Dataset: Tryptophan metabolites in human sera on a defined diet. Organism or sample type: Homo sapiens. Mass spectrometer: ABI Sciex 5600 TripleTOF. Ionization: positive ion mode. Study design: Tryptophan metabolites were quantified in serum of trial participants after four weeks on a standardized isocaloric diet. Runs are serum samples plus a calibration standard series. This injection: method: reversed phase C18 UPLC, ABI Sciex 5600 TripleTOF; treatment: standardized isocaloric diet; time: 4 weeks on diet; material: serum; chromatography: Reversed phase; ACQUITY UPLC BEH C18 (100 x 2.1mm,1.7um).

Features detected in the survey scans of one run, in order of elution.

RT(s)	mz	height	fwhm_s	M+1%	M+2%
499	345.195	2.6e2	9	-	-
499	97.073	2.2e2	14	-	-
499	140.106	1.9e2	25	-	-
499	272.065	1.8e2	14	-	-
499	145.968	1.5e2	25	-	-
499	392.335	1.4e2	28	-	-
499	179.089	1.3e2	16	-	-
499	172.010	1.2e2	21	-	-
499	154.103	1.2e2	18	-	-
499	217.882	1.2e2	14	-	-
499	163.091	1.1e2	64	-	-
499	101.948	1.0e2	25	-	-
499	199.118	1.0e2	32	-	-
499	133.041	1.0e2	23	-	-
499	113.069	7.6e1	34	-	-
499	83.054	7.2e1	18	-	-
499	104.079	6.5e1	25	-	-
499	118.947	6.0e1	28	-	-
501	121.111	6.1e2	9	-	-
501	95.093	2.1e2	16	-	-
501	93.077	2.1e2	9	-	-
501	81.075	2.0e2	9	-	-
501	207.160	1.6e2	9	-	-
501	85.947	9.4e1	67	-	-
501	111.126	7.9e1	23	-	-
501	275.920	6.2e1	32	-	-
501	96.052	6.0e1	21	-	-
504	449.327	6.2e2	14	27	-
504	98.969	6.1e2	53	-	-
504	249.139	5.9e2	12	-	-
504	335.166	5.9e2	21	-	-
504	208.966	4.3e2	28	-	-
504	209.139	4.2e2	14	-	-
504	100.965	3.6e2	25	-	-
504	190.953	3.6e2	53	-	-
504	427.343	3.6e2	14	-	-
504	293.169	3.5e2	12	-	-
504	236.194	3.2e2	44	-	-
504	263.157	3.1e2	14	-	-
504	97.962	2.4e2	25	-	-
